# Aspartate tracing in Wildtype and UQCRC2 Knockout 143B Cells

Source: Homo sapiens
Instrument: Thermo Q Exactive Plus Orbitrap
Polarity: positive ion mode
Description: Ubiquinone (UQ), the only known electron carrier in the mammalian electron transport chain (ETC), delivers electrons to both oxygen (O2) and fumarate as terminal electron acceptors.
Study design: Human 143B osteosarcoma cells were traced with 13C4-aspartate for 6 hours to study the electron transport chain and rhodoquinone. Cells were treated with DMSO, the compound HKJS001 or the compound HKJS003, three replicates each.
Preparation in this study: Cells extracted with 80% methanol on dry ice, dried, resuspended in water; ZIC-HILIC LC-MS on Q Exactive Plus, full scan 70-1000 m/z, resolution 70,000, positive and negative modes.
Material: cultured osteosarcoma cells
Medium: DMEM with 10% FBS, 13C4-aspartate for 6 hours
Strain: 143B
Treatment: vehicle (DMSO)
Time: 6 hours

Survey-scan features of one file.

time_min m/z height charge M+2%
11.41 505.960 3.6e4 - -
11.41 460.949 3.5e4 - -
11.41 111.081 3.5e4 - -
11.41 206.139 2.8e4 - -
11.41 211.169 2.6e4 - -
11.44 618.072 4.6e4 - -
11.44 215.016 4.4e4 - -
11.46 370.252 5.2e4 - -
11.46 173.155 4.5e4 - -
11.46 141.983 4.0e4 - -
11.46 169.122 3.2e4 - -
11.46 175.112 3.2e4 - -
11.48 124.041 1.6e5 - -
11.48 289.980 5.3e4 - -
11.48 171.101 5.3e4 - -
11.48 344.227 4.3e4 - -
11.48 125.060 3.8e4 - -
11.48 135.117 3.8e4 - -
11.48 185.117 3.7e4 - -
11.48 89.025 3.3e4 - -
11.48 282.279 3.3e4 - -
11.48 325.143 3.1e4 - -
11.48 219.174 3.0e4 - -
11.48 112.051 2.8e4 - -
11.51 205.004 7.2e4 - -
11.51 137.060 4.1e4 - -
11.51 204.123 3.6e4 - -
11.51 364.226 3.4e4 - -
11.51 134.118 3.4e4 - -
11.51 295.226 3.4e4 - -
11.51 832.237 2.9e4 - -
11.53 369.249 2.4e5 - -
11.53 115.087 1.7e5 - -
11.53 164.128 1.6e5 - -
11.53 173.165 3.7e4 - -
11.53 260.997 3.7e4 - -
11.53 165.102 3.3e4 - -
11.53 428.036 3.0e4 - -
11.53 374.325 2.5e4 - -
11.56 357.933 3.8e4 - -
11.58 176.093 3.5e4 - -
11.58 332.185 3.4e4 - -
11.58 177.091 3.4e4 - -
11.61 162.091 3.8e4 - -
11.61 181.059 3.7e4 - -
11.61 167.118 3.3e4 - -
11.63 306.093 6.3e4 - -
11.63 99.056 3.8e4 - -
11.63 283.263 3.4e4 - -
11.63 226.216 2.9e4 - -
11.63 166.046 2.7e4 - -
11.63 227.154 2.7e4 - -
11.68 204.007 5.2e4 - -
11.68 243.185 4.9e4 - -
11.68 174.149 4.7e4 - -
11.68 255.231 4.4e4 - -
11.68 187.108 3.6e4 - -
11.68 173.074 3.4e4 - -
11.68 164.930 3.3e4 - -
11.68 197.117 3.1e4 - -
11.70 126.128 4.4e4 - -
11.70 227.128 4.2e4 - -
11.70 294.206 3.7e4 - -
11.70 118.123 3.7e4 - -
11.70 237.185 3.5e4 - -
11.70 388.253 3.4e4 - -
11.70 282.154 3.2e4 - -
11.70 199.133 3.1e4 - -
11.73 141.102 3.6e4 - -
11.73 399.250 2.5e4 - -
11.75 243.158 8.3e4 - -
11.75 429.278 3.7e4 - -
11.75 206.117 2.8e4 - -
11.78 144.102 2.3e5 - -
11.78 424.101 1.0e5 - -
11.78 281.939 4.3e4 - -
11.78 221.117 4.1e4 - -
11.78 126.066 3.1e4 - -
11.78 211.096 2.8e4 - -
11.82 115.131 3.6e4 - -
11.85 344.227 4.5e4 - -
11.87 97.040 4.0e4 - -
11.87 127.112 3.8e4 - -
11.87 192.102 3.3e4 - -
11.87 125.060 3.0e4 - -
11.87 281.247 2.8e4 - -
11.87 166.107 2.8e4 - -
11.90 157.108 7.8e4 - -
11.90 211.133 3.4e4 - -
11.92 335.279 3.4e4 - -
11.92 143.118 3.3e4 - -
11.92 227.154 3.1e4 - -
11.92 223.075 2.9e4 - -
11.92 206.190 2.7e4 - -
11.95 92.058 3.0e4 - -
11.95 206.055 2.9e4 - -
11.97 135.117 4.1e4 - -
11.97 516.425 3.5e4 - -
11.97 147.117 3.4e4 - -
11.97 202.122 3.3e4 - -
